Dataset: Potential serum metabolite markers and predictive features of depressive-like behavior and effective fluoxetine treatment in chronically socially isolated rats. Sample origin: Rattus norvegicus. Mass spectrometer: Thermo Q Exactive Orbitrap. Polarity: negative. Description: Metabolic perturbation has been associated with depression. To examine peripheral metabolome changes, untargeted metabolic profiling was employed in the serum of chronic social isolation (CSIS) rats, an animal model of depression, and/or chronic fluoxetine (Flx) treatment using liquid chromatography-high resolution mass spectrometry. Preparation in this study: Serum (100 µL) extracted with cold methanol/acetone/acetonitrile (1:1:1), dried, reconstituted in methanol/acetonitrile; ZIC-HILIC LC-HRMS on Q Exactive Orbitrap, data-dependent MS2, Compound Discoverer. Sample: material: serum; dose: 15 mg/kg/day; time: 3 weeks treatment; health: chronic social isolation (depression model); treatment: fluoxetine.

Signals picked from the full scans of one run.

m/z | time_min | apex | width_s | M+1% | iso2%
227.9611 | 2.99 | 1.6e5 | 19 | - | -
129.0336 | 2.99 | 1.4e5 | 16 | - | -
132.8690 | 2.99 | 1.3e5 | 36 | - | -
258.0080 | 2.99 | 1.2e5 | 13 | - | -
89.0477 | 2.99 | 1.2e5 | 26 | - | -
218.9971 | 2.99 | 1.2e5 | 13 | - | -
248.0775 | 2.99 | 1.1e5 | 26 | - | -
188.9504 | 2.99 | 1.0e5 | 43 | - | -
489.1185 | 2.99 | 9.8e4 | 13 | - | -
188.0571 | 2.99 | 8.3e4 | 13 | - | -
294.1379 | 2.99 | 6.9e4 | 13 | - | -
144.0465 | 2.99 | 6.4e4 | 16 | - | -
143.0361 | 2.99 | 6.0e4 | 13 | - | -
523.3272 | 2.99 | 5.7e4 | 13 | - | -
362.1643 | 2.99 | 5.5e4 | 20 | - | -
231.0877 | 2.99 | 5.1e4 | 23 | - | -
305.1241 | 2.99 | 4.8e4 | 20 | - | -
263.0923 | 2.99 | 4.5e4 | 13 | - | -
166.0099 | 2.99 | 3.8e4 | 19 | - | -
231.0625 | 2.99 | 3.4e4 | 20 | - | -
857.5196 | 2.99 | 3.3e4 | 49 | 52 | -
181.0183 | 2.99 | 2.8e4 | 36 | - | -
99.0461 | 2.99 | 2.7e4 | 20 | - | -
122.0261 | 2.99 | 2.6e4 | 62 | - | -
136.8641 | 2.99 | 2.5e4 | 33 | - | -
332.1173 | 2.99 | 2.2e4 | 23 | - | -
233.1548 | 2.99 | 2.2e4 | 53 | - | -
309.1735 | 2.99 | 2.2e4 | 20 | - | -
187.0255 | 3.04 | 4.8e5 | 16 | - | -
315.0477 | 3.04 | 4.3e5 | 13 | - | -
190.0728 | 3.04 | 2.1e5 | 13 | - | -
128.0326 | 3.04 | 2.0e5 | 10 | - | -
363.1662 | 3.04 | 1.6e5 | 16 | - | -
164.0519 | 3.04 | 1.6e5 | 13 | - | -
119.0316 | 3.04 | 1.1e5 | 26 | - | -
218.0674 | 3.04 | 1.0e5 | 23 | - | -
254.0493 | 3.04 | 9.7e4 | 13 | - | -
162.8949 | 3.04 | 7.4e4 | 42 | - | -
237.0442 | 3.04 | 7.2e4 | 16 | - | -
246.0983 | 3.04 | 5.9e4 | 10 | - | -
134.8663 | 3.04 | 5.8e4 | 39 | - | -
243.9679 | 3.04 | 5.6e4 | 39 | - | -
228.9847 | 3.04 | 5.3e4 | 16 | - | -
364.9967 | 3.04 | 5.0e4 | 16 | - | -
80.9656 | 3.04 | 3.9e4 | 19 | - | -
335.0231 | 3.04 | 3.2e4 | 13 | - | -
278.0992 | 3.04 | 3.2e4 | 19 | - | -
114.0209 | 3.04 | 3.0e4 | 23 | - | -
164.8918 | 3.04 | 2.8e4 | 42 | - | -
157.0131 | 3.04 | 2.2e4 | 55 | - | -
84.9911 | 3.04 | 2.0e4 | 42 | - | -
234.0438 | 3.04 | 1.8e4 | 13 | - | -
240.0338 | 3.09 | 3.7e5 | 13 | 10 | -
100.9346 | 3.09 | 2.6e5 | 36 | - | -
486.0168 | 3.09 | 1.4e5 | 10 | - | -
230.0130 | 3.09 | 1.4e5 | 16 | - | -
115.9220 | 3.09 | 1.2e5 | 23 | - | -
197.0131 | 3.09 | 1.2e5 | 16 | - | -
461.1233 | 3.09 | 8.4e4 | 13 | - | -
275.0227 | 3.09 | 8.3e4 | 10 | - | -
270.0593 | 3.09 | 5.2e4 | 32 | - | -
213.0135 | 3.09 | 4.3e4 | 19 | - | -
99.9267 | 3.09 | 2.8e4 | 23 | - | -
173.0099 | 3.15 | 1.9e5 | 19 | - | -
266.9943 | 3.15 | 1.4e5 | 16 | - | -
228.0341 | 3.15 | 9.9e4 | 13 | - | -
201.0887 | 3.15 | 7.7e4 | 16 | - | -
428.0654 | 3.15 | 6.0e4 | 16 | - | -
111.0101 | 3.15 | 4.2e4 | 19 | - | -
335.1712 | 3.15 | 3.4e4 | 13 | - | -
261.0590 | 3.15 | 3.0e4 | 16 | - | -
491.0324 | 3.20 | 3.9e5 | 13 | - | -
239.0775 | 3.20 | 3.5e5 | 19 | 8 | -
513.0140 | 3.20 | 2.1e5 | 13 | - | -
324.9692 | 3.20 | 1.6e5 | 13 | - | -
133.9930 | 3.20 | 1.4e5 | 16 | - | -
165.0566 | 3.20 | 9.7e4 | 19 | - | -
287.0231 | 3.20 | 5.5e4 | 16 | - | -
508.0582 | 3.20 | 4.9e4 | 16 | - | -
744.3108 | 3.20 | 4.7e4 | 16 | - | -
61.2542 | 3.20 | 3.6e4 | 16 | - | -
425.1817 | 3.20 | 2.3e4 | 16 | - | -
432.2135 | 3.20 | 1.9e4 | 19 | - | -
206.0463 | 3.26 | 3.9e5 | 16 | - | -
489.0167 | 3.26 | 1.4e5 | 13 | - | -
121.0672 | 3.26 | 9.4e4 | 22 | - | -
245.0257 | 3.26 | 6.2e4 | 16 | - | -
224.8039 | 3.26 | 5.7e4 | 13 | - | -
195.8114 | 3.26 | 5.3e4 | 23 | - | -
510.9981 | 3.26 | 5.0e4 | 13 | - | -
322.9538 | 3.26 | 4.7e4 | 13 | - | -
120.0467 | 3.26 | 3.4e4 | 13 | - | -
160.8431 | 3.26 | 3.2e4 | 13 | - | -
742.2940 | 3.26 | 3.1e4 | 13 | - | -
293.1244 | 3.26 | 2.4e4 | 29 | - | -
280.9390 | 3.26 | 1.9e4 | 32 | - | -
176.9945 | 3.26 | 1.6e4 | 13 | - | -
120.0402 | 3.31 | 5.8e5 | 26 | - | -
316.7387 | 3.31 | 1.8e5 | 13 | - | -
417.1400 | 3.31 | 1.1e5 | 13 | - | -
